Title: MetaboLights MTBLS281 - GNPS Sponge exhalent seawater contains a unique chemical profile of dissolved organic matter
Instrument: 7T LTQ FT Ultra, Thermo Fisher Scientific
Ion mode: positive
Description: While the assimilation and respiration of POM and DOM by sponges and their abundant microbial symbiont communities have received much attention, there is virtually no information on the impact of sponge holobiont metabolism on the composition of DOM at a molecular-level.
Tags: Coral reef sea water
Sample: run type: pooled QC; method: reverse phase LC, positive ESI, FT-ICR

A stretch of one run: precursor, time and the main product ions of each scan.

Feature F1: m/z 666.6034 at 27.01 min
649.275 92
648.740 28
648.142 100
631.239 27
625.405 40
623.307 47
622.404 44
621.904 26
607.317 26
602.503 48
595.472 36
549.104 28
520.842 33
448.211 24
417.165 25
363.170 26
345.058 27
308.167 27

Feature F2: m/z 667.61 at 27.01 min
650.319 18
649.236 100
639.655 16
631.290 17
625.527 10
623.198 64
607.238 11
606.733 11
605.078 10
600.077 18
587.202 24
567.054 11
538.894 12
468.185 10
440.187 17
417.300 12
377.174 23
331.281 19

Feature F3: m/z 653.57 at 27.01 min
636.203 44
635.242 100
634.697 15
625.829 14
617.092 38
611.113 15
609.283 55
608.299 18
607.365 49
594.599 18
591.085 16
571.320 30
525.422 21
477.403 16
417.298 19
401.145 18
386.228 17
383.310 16

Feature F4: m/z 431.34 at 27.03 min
414.152 16
413.266 100
412.728 4
403.247 7
395.222 9
390.161 7
388.170 6
387.174 15
385.249 5
373.211 11
372.173 6
371.258 7
370.271 4
363.176 5
343.065 4
327.158 4
315.167 6
301.040 3

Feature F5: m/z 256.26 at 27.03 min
240.957 12
239.129 57
238.086 100
229.076 40
228.064 53
227.167 15
216.027 12
215.088 28
214.190 33
213.053 19
212.039 30
210.110 12
198.890 19
186.181 19
172.115 14
115.943 18
101.956 41
87.943 29

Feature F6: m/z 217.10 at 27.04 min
202.203 22
201.083 14
200.160 54
199.067 100
198.106 13
189.067 65
188.040 30
186.051 12
175.927 40
175.025 59
174.036 25
173.018 21
170.982 13
161.162 23
160.074 18
159.063 17
146.016 13
135.082 13

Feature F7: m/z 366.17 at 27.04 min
349.092 25
348.140 100
347.203 27
338.093 9
337.236 7
331.061 6
330.192 8
323.084 14
322.172 13
321.064 8
320.243 9
308.156 6
306.157 15
305.071 8
302.193 8
284.261 7
204.042 14
152.020 6

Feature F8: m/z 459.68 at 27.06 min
442.182 90
441.299 100
432.304 15
431.216 19
424.049 17
423.248 11
418.105 11
417.282 9
416.008 17
415.177 29
413.159 17
402.350 11
401.123 13
400.259 14
397.128 9
391.017 11
358.154 13
342.818 12

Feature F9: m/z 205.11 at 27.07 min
190.079 16
188.023 63
187.014 100
177.010 80
176.137 9
175.092 21
174.103 7
163.886 69
163.055 57
162.037 19
161.163 10
160.065 11
159.106 6
149.117 22
136.946 7
127.045 16
124.958 7
123.071 9

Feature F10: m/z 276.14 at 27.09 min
259.071 24
258.138 100
248.182 21
244.099 11
234.247 13
233.204 11
232.143 27
231.153 12
230.150 23
218.109 15
217.108 22
216.108 21
214.082 9
202.062 10
191.959 9
178.198 10
164.132 9
162.124 9

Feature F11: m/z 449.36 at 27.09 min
434.390 9
432.108 41
431.150 100
422.071 11
421.312 24
417.237 24
413.273 16
408.048 49
406.252 11
405.150 22
404.129 9
403.060 31
391.215 28
390.381 11
389.231 12
387.306 19
361.174 10
360.242 10

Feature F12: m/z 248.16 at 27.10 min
231.127 33
230.073 100
220.155 20
219.068 16
218.058 7
217.213 7
216.037 8
206.098 24
205.192 11
204.200 9
203.223 12
202.031 17
192.119 10
190.097 6
189.103 16
188.002 11
178.132 6
175.076 7

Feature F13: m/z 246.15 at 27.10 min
229.049 32
228.165 100
218.099 26
216.185 6
215.074 70
205.066 8
204.044 20
203.072 15
201.995 11
201.011 19
200.118 10
189.945 11
187.931 8
187.115 19
186.036 12
184.053 7
175.096 7
164.135 7

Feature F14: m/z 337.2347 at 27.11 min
320.159 28
319.079 100
318.246 16
310.225 9
309.166 26
301.129 16
295.117 15
294.190 9
293.223 20
292.282 15
291.180 29
281.315 8
279.004 15
277.149 14
275.152 11
266.026 9
265.200 8
205.113 8

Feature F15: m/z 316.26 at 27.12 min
299.096 16
298.159 42
288.153 7
274.092 6
273.154 4
272.136 9
271.124 6
270.128 5
260.121 16
259.158 4
258.141 5
257.097 5
256.059 5
244.266 3
242.107 100
241.108 35
186.091 11
185.046 11

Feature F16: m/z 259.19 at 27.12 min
244.101 4
243.158 3
242.085 20
241.026 100
240.070 3
232.090 4
231.138 11
229.088 4
227.100 4
218.022 4
217.083 10
215.994 8
215.009 8
214.196 6
201.961 3
201.073 6
200.047 8
189.088 3

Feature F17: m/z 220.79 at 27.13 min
205.040 12
204.043 46
203.019 100
202.100 86
193.131 20
192.062 30
191.142 10
179.046 34
178.061 36
177.076 20
176.046 28
175.159 20
174.071 9
163.978 11
163.035 13
161.968 18
161.043 11
150.077 8

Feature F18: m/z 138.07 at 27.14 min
121.055 68
120.065 26
117.088 5
111.009 35
109.931 79
108.902 9
95.909 100
95.117 16
82.015 16
59.046 3
56.001 11

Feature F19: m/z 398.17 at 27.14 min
381.122 24
380.210 100
379.466 16
371.164 8
370.230 7
366.162 12
356.120 8
355.165 8
354.235 34
353.224 10
352.132 21
340.279 12
339.237 17
338.297 20
336.165 8
334.123 7
326.223 8
310.200 9

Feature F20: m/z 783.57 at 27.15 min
773.824 50
765.495 92
747.941 40
747.126 100
739.369 76
725.186 79
724.325 37
723.346 34
721.545 43
507.070 35
487.194 33
445.061 37
441.164 29
434.005 35
429.154 31
401.811 28
327.095 41
229.113 27

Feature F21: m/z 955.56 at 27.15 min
937.241 100
936.628 35
919.151 53
911.299 36
909.290 72
897.161 67
850.845 35
836.480 46
835.549 30
795.371 81
793.263 32
771.135 29
688.700 71
606.234 50
577.480 26
547.133 33
534.863 37
508.412 35

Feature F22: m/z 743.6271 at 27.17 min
727.705 13
726.210 57
725.143 100
711.544 15
708.136 15
707.064 14
699.351 23
695.496 25
683.243 23
681.896 13
615.822 14
615.123 15
598.099 18
584.475 13
550.895 13
489.534 21
431.140 14
429.502 12

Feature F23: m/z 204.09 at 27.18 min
189.153 17
187.021 36
185.967 100
176.055 31
167.932 29
164.048 4
163.038 20
162.083 20
161.005 13
160.058 4
159.199 6
148.082 7
146.057 7
143.994 6
137.930 10
135.012 6
125.918 52
122.072 10

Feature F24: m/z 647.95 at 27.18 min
630.004 47
629.141 100
611.918 12
604.203 28
603.356 35
602.110 17
565.315 12
561.303 16
543.323 15
527.159 21
517.137 10
503.145 21
384.103 10
352.161 10
350.042 12
326.048 12
313.193 17
251.076 17

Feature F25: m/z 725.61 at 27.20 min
708.510 19
707.450 48
698.194 18
688.816 38
686.739 17
681.483 24
679.483 20
678.885 27
653.514 18
619.277 52
597.263 23
521.333 18
493.287 20
473.477 17
449.195 17
445.386 24
431.097 100
251.816 21

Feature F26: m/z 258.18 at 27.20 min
243.025 17
240.995 43
240.086 100
231.168 25
230.120 37
229.219 11
226.164 13
217.116 16
216.054 37
215.087 17
214.094 17
212.973 12
212.008 9
200.902 9
199.966 16
199.076 23
198.119 16
188.089 13

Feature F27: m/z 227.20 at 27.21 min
212.033 15
210.030 34
209.097 96
199.084 43
191.060 6
187.050 6
186.038 8
184.980 19
183.962 13
182.919 9
182.072 8
181.062 11
170.923 6
169.061 6
168.050 14
167.023 10
158.906 100
111.968 6

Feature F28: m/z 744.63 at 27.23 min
726.500 100
725.978 23
709.013 59
701.014 65
700.121 59
699.150 24
696.723 21
663.065 39
655.144 21
615.528 24
559.339 21
540.306 21
528.511 23
486.265 23
460.459 23
446.405 44
431.981 20
350.148 19

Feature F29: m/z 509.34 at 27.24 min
492.216 45
491.233 100
481.070 13
477.989 10
474.000 15
473.115 31
466.164 12
465.211 43
463.164 11
451.109 29
437.220 12
392.751 12
382.315 14
377.327 17
363.017 13
347.180 11
335.259 12
197.065 38

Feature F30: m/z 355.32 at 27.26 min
338.144 4
337.169 9
332.146 19
331.084 26
314.188 62
313.256 100
312.283 3
311.217 3
296.143 5
295.191 7
129.006 3

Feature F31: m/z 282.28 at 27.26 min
267.188 5
265.210 100
264.122 38
254.093 14
247.160 84
240.109 9
238.146 6
236.163 6
226.178 7
223.076 5
222.234 7
212.033 6
177.075 8
165.102 6
163.091 8
150.972 6
148.992 10
135.019 7

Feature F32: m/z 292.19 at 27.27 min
277.102 4
275.070 16
274.112 55
273.107 7
265.077 4
264.102 12
250.197 6
249.219 4
248.102 10
247.123 8
246.136 11
234.061 6
233.092 6
232.085 6
231.124 3
220.092 5
219.086 100
218.069 4

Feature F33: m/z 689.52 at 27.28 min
672.336 22
671.389 70
670.846 100
653.307 22
643.031 49
631.267 40
630.389 21
621.204 34
620.408 21
561.462 63
552.590 19
530.961 19
524.100 18
473.093 27
438.188 19
393.277 19
353.890 18
348.369 18

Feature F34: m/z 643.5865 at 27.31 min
626.153 78
625.173 100
615.937 31
607.236 30
600.314 35
599.481 42
597.078 23
581.406 34
574.725 17
561.356 21
541.261 20
515.252 18
423.208 17
414.973 16
346.305 18
345.226 20
299.156 29
285.190 16

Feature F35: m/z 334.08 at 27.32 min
317.181 17
316.155 100
315.133 56
306.218 26
305.119 16
302.098 8
298.206 10
292.214 9
291.278 17
290.153 20
289.040 15
288.122 26
287.224 7
275.101 9
274.123 16
272.121 16
261.975 10
261.178 8

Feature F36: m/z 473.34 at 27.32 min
456.209 25
455.107 44
454.313 6
446.280 4
438.152 5
437.153 9
431.291 100
430.204 14
429.248 15
428.239 7
427.216 7
414.997 12
413.296 82
411.200 4
405.112 5
403.255 4
357.146 10
335.130 5

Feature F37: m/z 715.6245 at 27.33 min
697.479 68
696.959 55
683.083 32
679.258 76
672.083 55
671.180 100
657.351 95
654.255 32
644.984 30
613.961 31
595.493 39
587.985 43
587.369 41
581.432 39
400.226 33
391.337 33
389.143 36
376.107 35

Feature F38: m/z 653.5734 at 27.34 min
637.232 70
636.261 100
626.336 34
619.094 21
618.432 39
611.277 34
610.117 20
609.386 26
607.628 21
596.280 23
595.169 25
528.032 22
527.272 37
389.233 26
383.339 90
351.063 20
349.134 28
348.240 28

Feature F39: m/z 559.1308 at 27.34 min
542.136 25
541.209 100
540.310 56
531.249 9
523.140 28
522.372 9
515.250 39
514.210 30
513.149 14
499.268 15
496.347 9
486.341 11
471.128 9
430.477 11
417.326 14
408.076 9
389.163 10
361.316 9

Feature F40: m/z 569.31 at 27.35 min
552.119 34
551.214 100
550.266 19
539.385 24
536.913 20
534.312 23
532.578 16
526.512 54
525.282 41
522.457 19
511.304 19
509.159 31
508.283 23
507.355 15
501.054 29
481.159 15
467.281 15
401.200 14

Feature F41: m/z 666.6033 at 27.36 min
649.190 100
648.074 72
639.314 21
630.091 61
623.178 66
609.408 26
604.285 27
602.315 58
572.202 20
539.276 33
520.665 30
516.409 20
505.105 34
496.272 25
440.126 21
403.152 30
349.221 31
328.082 20

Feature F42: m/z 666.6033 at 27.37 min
650.282 52
649.259 100
639.208 14
637.167 13
632.240 11
631.214 25
628.931 12
623.272 28
621.550 13
620.806 31
608.345 16
603.294 15
598.614 16
581.179 17
577.208 11
491.175 22
487.143 11
359.124 12

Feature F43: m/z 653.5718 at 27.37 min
643.748 26
636.180 19
635.338 100
626.354 14
611.970 15
609.472 17
608.951 16
595.008 15
584.783 16
537.217 20
521.435 15
383.217 34
361.210 14
358.760 21
329.053 15
310.210 14
200.846 19
191.017 16

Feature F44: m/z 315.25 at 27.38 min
298.079 6
297.101 14
287.234 3
272.024 3
271.110 4
270.106 3
269.224 2
258.997 13
256.062 3
255.229 2
241.090 100
185.054 17

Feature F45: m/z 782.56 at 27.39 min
765.441 21
764.876 83
764.048 100
746.347 63
738.266 25
733.475 44
723.147 32
698.675 22
697.058 47
655.291 20
645.995 26
558.160 38
556.114 21
444.123 27
436.177 20
407.072 23
399.138 37
375.099 18

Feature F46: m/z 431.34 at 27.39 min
414.107 27
413.219 100
403.119 6
395.227 3
389.725 5
389.110 4
388.253 7
387.183 9
386.209 7
385.033 9
373.097 4
372.201 8
371.059 10
369.212 4
362.729 11
357.036 5
343.063 5
294.901 3

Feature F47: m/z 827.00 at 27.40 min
809.390 44
808.128 100
798.643 37
794.413 40
791.008 37
782.414 40
780.792 39
709.114 44
663.066 53
553.326 41
531.289 47
529.405 45
491.227 80
479.155 42
434.278 57
433.394 47
423.407 45
374.031 39

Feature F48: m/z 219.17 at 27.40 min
204.042 4
203.078 100
202.060 22
201.004 27
191.093 15
189.146 9
187.978 5
178.015 12
177.050 20
176.018 6
175.148 5
174.010 7
164.013 4
162.997 5
162.056 4
161.105 8
159.925 6
136.003 5

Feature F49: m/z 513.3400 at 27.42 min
496.219 55
495.169 100
486.254 15
485.017 13
477.154 9
470.353 14
469.191 38
468.300 12
455.093 15
454.347 8
453.053 21
445.117 18
441.149 13
427.142 12
385.165 17
299.295 9
295.134 15
241.244 13

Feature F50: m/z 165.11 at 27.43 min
156.088 4
147.989 100
147.084 24
144.176 3
137.125 29
136.133 4
123.961 92
123.059 34
121.922 23
119.919 4
111.079 3
108.964 4
106.875 7
82.926 15

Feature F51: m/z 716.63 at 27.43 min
704.650 23
699.177 62
698.199 100
679.960 32
677.639 14
672.893 25
672.154 16
655.200 20
589.309 21
588.213 18
584.210 13
552.823 13
527.740 13
466.560 13
427.208 16
403.092 13
384.064 14
357.272 14

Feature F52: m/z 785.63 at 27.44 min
767.090 100
743.481 39
742.510 16
741.511 45
739.708 17
739.124 19
725.246 34
721.424 22
703.197 16
687.491 31
683.108 52
657.461 28
607.611 15
566.526 19
505.028 18
489.305 25
457.135 35
449.415 16

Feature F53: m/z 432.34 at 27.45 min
415.194 45
414.242 100
413.487 9
408.906 16
405.210 7
404.219 9
403.131 6
397.155 8
396.122 7
391.183 23
390.191 10
389.135 24
388.234 17
387.101 7
376.073 5
373.425 5
372.815 14
370.263 6

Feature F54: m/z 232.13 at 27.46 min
217.122 35
215.086 58
214.146 100
204.093 56
201.080 36
191.164 20
190.010 49
189.054 17
188.077 14
187.148 13
186.203 19
176.051 9
175.088 8
174.058 20
173.104 15
172.195 8
162.075 14
150.021 10

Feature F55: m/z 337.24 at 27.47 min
320.125 36
319.168 100
309.076 19
305.126 13
301.172 7
296.241 9
295.021 20
294.176 7
293.116 19
292.116 12
291.190 15
281.150 9
279.107 8
278.208 12
277.124 11
275.131 11
260.144 6
234.186 6

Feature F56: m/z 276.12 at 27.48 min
259.143 20
258.103 100
257.272 9
248.145 22
247.184 6
246.106 11
245.083 6
240.114 8
234.182 15
233.192 10
232.160 22
231.109 14
230.247 21
218.089 12
217.069 16
216.115 21
202.142 9
190.025 9

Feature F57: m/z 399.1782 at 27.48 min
382.165 20
381.160 100
380.340 18
372.290 9
371.071 25
369.051 9
367.172 10
358.229 12
356.178 8
355.149 40
353.990 8
353.134 9
339.988 10
339.166 12
327.112 9
319.057 9
287.079 11
142.937 17

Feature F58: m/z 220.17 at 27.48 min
205.068 7
204.119 36
203.097 76
202.119 100
193.243 8
192.037 26
191.137 10
179.075 14
178.030 32
177.038 22
176.023 11
175.031 10
173.988 12
164.032 12
163.082 6
162.008 11
161.124 10
160.033 14

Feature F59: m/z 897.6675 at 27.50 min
878.777 51
877.402 35
861.009 100
859.445 29
858.582 32
858.080 31
852.986 37
850.778 45
817.143 41
816.200 41
769.236 79
701.326 30
679.074 58
632.464 36
599.641 45
580.429 33
577.419 32
523.495 28

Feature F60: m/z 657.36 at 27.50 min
640.609 22
640.057 25
639.402 100
638.690 43
621.457 20
612.207 15
599.194 29
598.485 24
594.410 15
529.595 21
525.304 15
473.380 27
438.293 16
395.263 25
393.341 17
369.130 18
345.239 18
266.933 18

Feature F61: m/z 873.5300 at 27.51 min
873.536 100
855.304 16
854.709 14
837.007 9
828.916 7
811.433 8
804.883 10
738.194 7
707.684 9
621.389 8
617.431 8
610.020 6
606.476 6
542.210 6
524.598 6
523.606 6
497.160 7
457.230 6

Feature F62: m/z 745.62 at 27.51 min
728.244 26
727.339 100
718.501 15
713.317 11
709.191 34
708.201 14
707.126 26
703.904 16
701.387 31
699.156 24
676.806 13
617.546 14
604.710 14
603.169 12
489.570 14
479.065 13
475.371 22
423.363 14

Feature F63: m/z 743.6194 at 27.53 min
727.623 15
726.335 15
725.199 100
708.194 29
707.505 34
700.439 34
699.332 23
698.752 17
696.908 17
684.760 31
684.053 19
681.076 13
627.412 16
549.438 13
523.216 15
489.378 27
413.347 24
334.145 14

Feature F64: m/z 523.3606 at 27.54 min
514.329 45
506.326 42
505.256 100
496.042 15
495.141 24
487.294 13
481.251 15
480.186 14
479.101 52
476.995 12
463.286 17
449.133 10
406.098 9
395.126 10
363.124 10
313.316 17
267.112 30
211.075 50

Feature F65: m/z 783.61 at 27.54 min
766.672 15
766.022 28
765.267 100
755.237 37
753.315 17
747.201 51
738.869 18
737.560 34
736.849 15
724.031 27
697.823 21
693.769 21
667.315 21
648.364 22
633.363 16
625.486 17
435.359 35
366.990 17

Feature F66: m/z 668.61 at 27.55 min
651.216 100
650.220 100
640.784 44
632.076 32
627.329 44
626.337 35
624.465 60
542.154 26
541.183 29
540.436 28
509.145 39
506.814 33
483.099 30
397.240 32
370.950 27
357.227 34
339.109 29
333.034 35

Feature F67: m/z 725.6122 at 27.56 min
708.154 35
707.461 23
706.661 17
689.179 16
682.139 15
681.228 25
665.443 15
657.682 14
645.154 19
598.341 26
527.362 12
470.321 12
449.309 33
448.750 16
433.320 26
431.147 100
379.173 14
320.345 12

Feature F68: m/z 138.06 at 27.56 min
122.949 4
120.991 49
120.049 21
110.988 16
109.979 59
109.045 8
96.891 100
95.981 51
95.121 11
94.000 4
83.036 2
82.044 4
68.963 6
55.982 11

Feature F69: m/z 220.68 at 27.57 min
205.086 12
204.050 48
203.091 100
202.041 85
192.952 17
192.068 18
191.109 13
179.015 30
178.056 37
177.021 27
176.029 22
175.068 16
164.057 14
163.126 16
162.063 18
161.049 13
150.066 12
149.082 9

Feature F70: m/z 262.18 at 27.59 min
247.086 7
245.107 26
244.110 100
234.134 17
230.058 5
226.064 5
220.090 16
219.038 7
218.087 7
217.097 10
216.097 17
206.108 5
204.166 8
203.030 9
202.103 9
192.183 6
189.167 4
188.101 6

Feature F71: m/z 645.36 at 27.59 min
636.565 8
627.259 100
626.386 41
613.394 9
601.496 21
600.499 8
599.135 19
582.894 11
573.260 8
535.274 9
532.043 9
531.199 9
520.095 10
517.176 9
457.473 11
371.166 16
333.078 23
330.146 12

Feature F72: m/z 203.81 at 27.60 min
189.096 18
187.908 10
187.076 37
186.014 100
185.005 22
176.034 38
175.126 44
174.042 10
168.062 13
162.969 32
162.012 53
160.986 34
159.984 19
159.054 11
144.132 8
134.021 10
125.862 42
121.889 17

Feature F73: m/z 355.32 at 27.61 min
338.169 3
337.142 7
332.066 14
331.097 26
314.160 57
313.157 100
311.089 2
296.253 6
295.167 8

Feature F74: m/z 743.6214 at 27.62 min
727.233 40
726.324 100
709.031 35
708.438 19
701.125 37
700.429 22
698.348 17
617.386 27
603.653 25
598.381 15
550.280 15
478.188 17
411.041 16
410.234 21
408.361 19
389.097 18
378.468 16
362.211 19
